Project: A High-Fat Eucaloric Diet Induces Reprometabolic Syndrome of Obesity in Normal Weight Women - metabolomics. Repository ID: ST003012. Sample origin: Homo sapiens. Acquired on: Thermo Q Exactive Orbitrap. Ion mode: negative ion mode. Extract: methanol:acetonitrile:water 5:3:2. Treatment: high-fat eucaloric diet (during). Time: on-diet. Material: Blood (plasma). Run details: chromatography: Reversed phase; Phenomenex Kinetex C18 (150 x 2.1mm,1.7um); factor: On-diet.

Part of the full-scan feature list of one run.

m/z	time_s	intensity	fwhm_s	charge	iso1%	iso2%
556.908	99	7.5e4	3	-	-	-
444.951	99	6.7e4	4	-	-	-
332.959	99	6.1e4	4	-	-	-
600.913	99	5.5e4	3	-	-	-
526.918	99	5.2e4	3	-	-	-
624.895	99	4.3e4	2	-	-	-
490.917	99	3.8e4	3	-	-	-
504.934	99	3.6e4	4	-	-	-
706.899	99	3.4e4	2	-	-	-
109.985	99	3.2e4	15	-	-	-
614.929	99	2.9e4	4	-	-	-
572.921	99	2.8e4	4	-	-	-
112.988	99	2.8e4	6	-	-	-
215.128	99	2.5e4	4	-	-	-
608.900	99	2.5e4	3	-	-	-
496.908	99	2.3e4	2	-	-	-
736.888	99	2.2e4	2	-	-	-
106.013	99	2.0e4	6	-	-	-
232.965	99	1.9e4	3	-	-	-
192.077	99	1.6e4	3	-	-	-
96.959	99	1.5e4	3	-	-	-
74.023	99	3.5e5	16	-	-	-
76.987	99	1.1e5	9	-	-	-
196.983	99	9.3e4	5	-	-	-
264.971	99	9.1e4	5	-	-	-
430.936	99	4.4e4	5	-	-	-
668.900	99	4.3e4	3	-	-	-
73.015	99	4.1e4	49	-	-	-
528.913	99	2.2e4	2	-	-	-
278.950	100	2.4e5	5	-	-	-
362.948	100	9.3e4	3	-	-	-
112.980	100	3.2e4	7	-	-	-
112.981	100	2.8e4	4	-	-	-
640.870	100	2.3e4	2	-	-	-
684.873	100	2.2e4	2	-	-	-
580.869	100	2.2e4	1	-	-	-
118.013	100	1.5e4	4	-	-	-
308.940	100	3.5e5	4	1	8	14
210.962	100	2.9e5	4	-	-	-
420.933	100	2.3e5	3	1	10	18
376.928	100	2.1e5	3	-	-	-
406.917	100	2.0e5	3	-	-	-
254.968	100	1.6e5	3	-	-	-
488.920	100	1.3e5	4	-	-	-
264.935	100	1.1e5	4	-	-	-
474.905	100	9.6e4	3	-	-	-
348.933	100	7.8e4	4	-	-	-
182.967	100	7.0e4	6	-	-	-
294.961	100	6.9e4	5	-	-	-
392.940	100	6.5e4	4	-	-	-
446.910	100	6.0e4	2	-	-	-
572.882	100	5.9e4	3	-	-	-
586.898	100	5.8e4	3	-	-	-
444.915	100	5.4e4	4	-	-	-
518.910	100	5.3e4	3	-	-	-
542.892	100	4.9e4	3	-	-	-
460.926	100	4.7e4	3	-	-	-
558.866	100	4.4e4	2	-	-	-
408.915	100	4.3e4	3	-	-	-
476.901	100	4.2e4	2	-	-	-
532.926	100	3.9e4	3	-	-	-
416.920	100	3.4e4	3	-	-	-
354.944	100	3.1e4	3	-	-	-
528.876	100	3.0e4	2	-	-	-
318.943	100	2.9e4	3	-	-	-
143.969	100	2.8e4	6	-	-	-
596.843	100	2.6e4	2	-	-	-
602.872	100	2.3e4	2	-	-	-
430.899	100	2.3e4	3	-	-	-
512.881	100	2.1e4	2	-	-	-
338.930	100	1.9e5	3	-	-	-
240.952	100	1.8e5	3	-	-	-
352.945	100	1.5e5	3	-	-	-
392.902	100	1.5e5	3	-	-	-
362.912	100	9.0e4	3	-	-	-
280.945	100	8.5e4	3	-	-	-
378.923	100	8.1e4	3	-	-	-
436.907	100	7.3e4	2	-	-	-
504.895	100	6.7e4	3	-	-	-
460.889	100	6.4e4	2	-	-	-
490.879	100	6.2e4	2	-	-	-
340.928	100	4.8e4	3	-	-	-
394.898	100	4.4e4	3	-	-	-
432.894	100	3.9e4	2	-	-	-
462.884	100	3.7e4	2	-	-	-
450.923	100	3.7e4	2	-	-	-
446.874	100	3.5e4	2	-	-	-
242.950	100	2.6e4	2	-	-	-
332.922	100	2.5e4	5	-	-	-
262.956	100	2.4e4	5	-	-	-
256.966	100	2.3e4	3	-	-	-
544.850	100	2.3e4	2	-	-	-
358.922	100	2.2e4	3	-	-	-
582.828	100	2.2e4	2	-	-	-
212.961	100	2.0e4	3	-	-	-
137.995	100	2.0e4	4	-	-	-
135.044	100	1.7e4	3	-	-	-
294.924	101	2.0e5	4	-	-	-
324.914	101	1.8e5	3	-	-	-
422.891	101	6.6e4	3	-	-	-
408.876	101	6.1e4	2	-	-	-
296.919	101	4.6e4	2	-	-	-
476.863	101	4.2e4	2	-	-	-
448.868	101	3.9e4	2	-	-	-
326.912	101	3.3e4	2	-	-	-
416.863	101	3.3e4	3	-	-	-
484.850	101	2.6e4	3	-	-	-
568.812	101	2.2e4	2	-	-	-
346.917	101	2.0e4	2	-	-	-
400.889	101	1.6e4	3	-	-	-
196.946	101	1.8e5	4	-	-	-
114.979	101	1.7e5	5	-	-	-
122.035	101	1.6e5	6	-	-	-
280.909	101	1.5e5	4	-	-	-
310.898	101	1.3e5	3	-	-	-
226.936	101	1.3e5	3	-	-	-
266.929	101	1.0e5	4	-	-	-
158.969	101	9.7e4	4	-	-	-
378.886	101	9.7e4	3	-	-	-
296.883	101	9.2e4	3	-	-	-
350.891	101	8.6e4	3	-	-	-
364.907	101	7.6e4	3	-	-	-
250.955	101	6.8e4	6	-	-	-
334.917	101	6.8e4	4	-	-	-
282.903	101	5.8e4	3	-	-	-
348.896	101	5.1e4	4	-	-	-
394.860	101	5.0e4	3	-	-	-
418.878	101	4.5e4	3	-	-	-
348.875	101	4.3e4	3	-	-	-
380.882	101	3.9e4	3	-	-	-
434.852	101	3.8e4	3	-	-	-
366.865	101	3.7e4	2	-	-	-
462.848	101	3.5e4	3	-	-	-
332.901	101	3.3e4	4	-	-	-
500.825	101	3.0e4	3	-	-	-
276.920	101	2.6e4	3	-	-	-
198.941	101	2.6e4	3	-	-	-
402.904	101	2.6e4	3	-	-	-
129.954	101	2.6e4	4	-	-	-
312.896	101	2.5e4	3	-	-	-
243.075	101	2.5e4	6	-	-	-
278.930	101	2.4e4	3	-	-	-
362.891	101	2.4e4	2	-	-	-
432.858	101	2.4e4	2	-	-	-
298.881	101	2.2e4	2	-	-	-
360.881	101	2.1e4	2	-	-	-
93.027	101	1.9e4	6	-	-	-
87.027	101	1.8e4	5	-	-	-
117.018	101	1.8e4	2	-	-	-
186.976	101	1.6e4	2	-	-	-
100.963	102	2.5e5	7	-	-	-
144.953	102	1.8e5	4	-	-	-
192.957	102	1.7e5	7	-	-	-
218.963	102	1.1e5	4	-	-	-
252.914	102	9.9e4	4	-	-	-
212.921	102	9.6e4	4	-	-	-
336.875	102	7.8e4	3	-	-	-
229.060	102	7.7e4	6	-	-	-
268.888	102	6.7e4	3	-	-	-
364.870	102	6.0e4	3	-	-	-
264.914	102	5.9e4	5	-	-	-
320.901	102	5.4e4	4	-	-	-
183.138	102	4.5e4	2	-	-	-
200.889	102	4.1e4	4	-	-	-
350.833	102	3.7e4	3	-	-	-
352.849	102	3.5e4	2	-	-	-
404.863	102	3.2e4	3	-	-	-
420.837	102	3.2e4	3	-	-	-
380.844	102	3.1e4	3	-	-	-
486.809	102	3.1e4	2	-	-	-
502.783	102	2.8e4	2	-	-	-
344.907	102	2.7e4	3	-	-	-
280.888	102	2.4e4	3	-	-	-
346.865	102	2.0e4	2	-	-	-
364.850	102	1.8e4	2	-	-	-
336.858	102	1.7e4	2	-	-	-
470.834	102	1.7e4	2	-	-	-
215.044	102	1.5e4	2	-	-	-
266.872	102	6.2e4	3	-	-	-
334.859	103	7.3e4	3	-	-	-
402.847	103	3.4e4	3	-	-	-
159.102	103	1.2e5	2	-	-	-
118.929	103	4.7e4	5	-	-	-
251.129	103	4.6e4	2	-	-	-
130.086	103	2.9e4	2	-	-	-
300.860	103	2.6e4	2	-	-	-
116.924	103	2.4e4	2	-	-	-
252.896	103	2.1e4	3	-	-	-
374.852	103	1.6e4	2	-	-	-
149.060	103	1.7e5	2	-	-	-
250.898	103	1.4e5	4	-	-	-
229.144	103	7.7e4	4	-	-	-
236.939	103	7.5e4	6	-	-	-
216.898	103	6.8e4	5	-	-	-
257.066	103	5.0e4	5	-	-	-
284.886	103	3.7e4	4	-	-	-
262.904	103	3.2e4	4	-	-	-
340.881	103	2.7e4	3	-	-	-
330.891	103	2.2e4	3	-	-	-
171.102	104	3.7e5	4	-	-	-
225.060	104	3.2e5	2	-	-	-
232.059	104	1.4e5	2	-	-	-
168.951	104	1.0e5	8	-	-	-
134.046	104	8.3e4	2	-	-	-
222.903	104	7.4e4	5	-	-	-
318.885	104	6.9e4	5	-	-	-
116.958	104	6.8e4	7	-	-	-
183.102	104	5.2e4	5	-	-	-
117.066	104	4.8e4	7	-	-	-
248.940	104	4.6e4	10	-	-	-
160.949	104	4.5e4	4	-	-	-
290.891	104	3.6e4	5	-	-	-
246.930	104	3.6e4	3	-	-	-
294.875	104	3.5e4	2	-	-	-
194.936	104	3.1e4	3	-	-	-
179.941	104	2.4e4	2	-	-	-
125.034	104	3.1e5	6	-	-	-
240.083	104	3.0e5	1	-	-	-
225.070	104	2.7e5	1	-	-	-
245.067	104	2.2e5	1	-	-	-
121.039	104	2.2e5	5	-	-	-
140.045	104	1.9e5	5	-	-	-
234.924	104	1.7e5	8	-	-	-
152.046	104	1.6e5	5	-	-	-
256.920	104	1.4e5	7	-	-	-
154.061	104	1.3e5	9	-	-	-
178.066	104	1.2e5	1	-	-	-
139.050	104	1.2e5	6	-	-	-
166.061	104	1.1e5	5	-	-	-
101.034	104	1.0e5	20	-	-	-
169.086	104	1.0e5	2	-	-	-
138.030	104	9.1e4	7	-	-	-
245.140	104	9.0e4	2	-	-	-
213.085	104	8.6e4	18	-	-	-
96.959	104	8.4e4	2	-	-	-
126.030	104	8.3e4	5	-	-	-
110.023	104	8.0e4	16	-	-	-
155.045	104	7.8e4	6	-	-	-
151.050	104	7.8e4	9	-	-	-
141.029	104	6.9e4	13	-	-	-
321.148	104	6.7e4	1	-	-	-
137.046	104	5.9e4	4	-	-	-
149.035	104	5.3e4	3	-	-	-
302.912	104	5.2e4	7	-	-	-
191.057	104	4.8e4	7	-	-	-
182.056	104	4.8e4	3	-	-	-
73.039	104	4.7e4	13	-	-	-
226.068	104	4.6e4	1	-	-	-
168.041	104	4.3e4	4	-	-	-
176.046	104	3.8e4	4	-	-	-
146.101	104	3.5e4	7	-	-	-
170.056	104	3.4e4	10	-	-	-
187.097	104	3.4e4	3	-	-	-
167.057	104	3.2e4	3	-	-	-
156.041	104	3.0e4	6	-	-	-
194.057	104	3.0e4	3	-	-	-
190.062	104	2.9e4	3	-	-	-
180.041	104	2.8e4	4	-	-	-
162.030	104	2.6e4	4	-	-	-
268.912	104	2.5e4	3	-	-	-
114.030	104	2.1e4	6	-	-	-
157.086	104	3.7e5	1	-	-	-
107.024	104	3.3e5	6	-	-	-
287.044	104	3.3e5	2	-	-	-
262.621	104	2.3e5	1	-	-	-
241.038	104	2.1e5	2	-	-	-
108.019	104	1.8e5	12	-	-	-
299.071	104	1.6e5	2	-	-	-
541.266	104	1.6e5	1	-	-	-
127.112	104	1.2e5	1	-	-	-
129.029	104	1.1e5	19	-	-	-
301.060	104	1.0e5	2	-	-	-
315.182	104	9.9e4	1	-	-	-
309.026	104	9.4e4	2	-	-	-
169.061	104	8.2e4	8	-	-	-
150.030	104	7.5e4	5	-	-	-
293.052	104	7.5e4	1	-	-	-
161.045	104	7.4e4	10	-	-	-
94.028	104	7.1e4	10	-	-	-
116.049	104	6.9e4	1	-	-	-
84.019	104	5.1e4	5	-	-	-
164.071	104	4.9e4	3	-	-	-
135.030	104	4.6e4	5	-	-	-
355.032	104	4.5e4	1	-	-	-
215.129	104	3.9e4	4	-	-	-
199.097	104	3.5e4	1	-	-	-
155.107	104	3.4e4	2	-	-	-
153.030	104	3.4e4	6	-	-	-
165.041	104	3.0e4	3	-	-	-
167.045	104	2.7e4	3	-	-	-
173.118	105	4.1e5	2	-	-	-
245.049	105	3.8e5	1	-	-	-
243.160	105	2.1e5	3	-	-	-
385.170	105	2.0e5	2	-	-	-
539.250	105	1.4e5	1	-	-	-
185.074	105	7.8e4	2	-	-	-
311.666	105	2.6e5	2	2	29	-
228.160	105	2.6e5	2	-	-	-
111.019	105	2.1e5	9	-	-	-
241.145	105	2.0e5	3	-	-	-
200.923	105	1.7e5	6	-	-	-
471.243	105	1.6e5	2	-	-	-
288.620	105	1.3e5	2	-	-	-
227.129	105	6.7e4	4	-	-	-
116.923	105	6.6e4	4	-	-	-
255.160	105	6.6e4	18	-	-	-
151.062	105	5.3e4	7	-	-	-
175.072	105	2.7e4	3	-	-	-
122.035	106	3.9e5	9	-	-	-
279.615	106	2.6e5	2	-	-	-
235.117	106	1.9e5	2	-	-	-
141.127	106	1.3e5	2	-	-	-
98.035	106	1.3e5	5	-	-	-
201.113	106	9.1e4	2	-	-	-
313.120	106	8.6e4	2	-	-	-
104.024	106	8.5e4	10	-	-	-
65.997	106	6.7e4	8	-	-	-
179.057	106	6.1e4	6	-	-	-
85.039	106	5.4e4	6	-	-	-
201.078	106	5.0e4	5	-	-	-
79.029	106	4.9e4	7	-	-	-
67.029	106	4.9e4	8	-	-	-
94.040	106	4.8e4	4	-	-	-
272.884	106	4.6e4	3	-	-	-
206.944	106	4.2e4	3	-	-	-
257.925	106	3.7e4	5	-	-	-
280.622	106	4.0e5	1	2	28	-
267.124	106	3.8e5	2	-	-	-
141.091	106	3.3e5	3	1	9	-
171.047	106	2.2e5	5	1	14	-
131.081	106	1.8e5	7	-	-	-
261.153	106	1.2e5	2	-	-	-
112.039	106	8.6e4	20	-	-	-
505.209	106	8.4e4	1	-	-	-
252.100	106	8.0e4	2	-	-	-
263.129	106	6.5e4	2	-	-	-
81.044	106	6.4e4	7	-	-	-
232.925	106	5.9e4	10	-	-	-
194.876	106	5.0e4	6	-	-	-
221.958	106	4.7e4	5	-	-	-
169.123	106	4.3e4	3	-	-	-
177.967	106	4.1e4	5	-	-	-
96.019	106	3.9e4	10	-	-	-
249.080	106	2.9e4	2	-	-	-
154.946	106	2.2e5	8	-	-	-
184.949	106	1.7e5	5	-	-	-
173.957	106	1.5e5	8	-	-	-
174.954	106	1.4e5	8	-	-	-
149.046	106	1.2e5	5	-	-	-
240.161	106	1.2e5	2	-	-	-
194.940	106	1.2e5	5	-	-	-
150.946	106	1.1e5	6	-	-	-
512.269	106	1.0e5	1	-	-	-
241.092	106	1.0e5	6	-	-	-
190.954	106	1.0e5	6	-	-	-
206.929	106	1.0e5	7	-	-	-
237.062	106	9.6e4	2	-	-	-
234.976	106	8.6e4	6	-	-	-
204.913	106	8.6e4	6	-	-	-
256.629	106	8.2e4	1	-	-	-
163.967	106	8.1e4	8	-	-	-
160.051	106	7.6e4	9	-	-	-
230.955	106	6.5e4	5	-	-	-
270.935	106	6.5e4	6	-	-	-
112.050	106	6.1e4	14	-	-	-
222.872	106	6.0e4	8	-	-	-
120.019	106	5.5e4	10	-	-	-
220.960	106	5.3e4	6	-	-	-
158.126	106	5.1e4	3	-	-	-
214.939	106	5.0e4	6	-	-	-
166.936	106	5.0e4	6	-	-	-
197.118	106	4.6e4	3	-	-	-
178.933	106	4.6e4	5	-	-	-
195.085	106	4.6e4	5	-	-	-
189.058	106	4.4e4	3	-	-	-
232.966	106	4.1e4	6	-	-	-
259.155	106	4.0e4	3	-	-	-
174.066	106	3.9e4	6	-	-	-
216.089	106	3.8e4	3	-	-	-
180.077	106	3.8e4	6	-	-	-
192.082	106	3.6e4	4	-	-	-
90.008	106	3.6e4	8	-	-	-
180.939	106	3.5e4	7	-	-	-
204.970	106	3.5e4	3	-	-	-
84.021	106	3.4e4	7	-	-	-
274.917	106	2.9e4	4	-	-	-
122.966	106	2.9e4	2	-	-	-
176.983	107	3.6e5	9	-	-	-
246.905	107	3.2e5	2	-	-	-
145.051	107	3.0e5	7	-	-	-
199.133	107	3.0e5	6	-	-	-
464.302	107	2.2e5	1	-	-	-
155.143	107	2.2e5	2	-	-	-
415.217	107	2.1e5	1	-	-	-
72.008	107	2.1e5	27	-	-	-
240.945	107	1.5e5	8	-	-	-
210.913	107	1.4e5	6	-	-	-
511.292	107	1.3e5	1	-	-	-
275.169	107	1.3e5	2	-	-	-
220.941	107	1.1e5	1	-	-	-
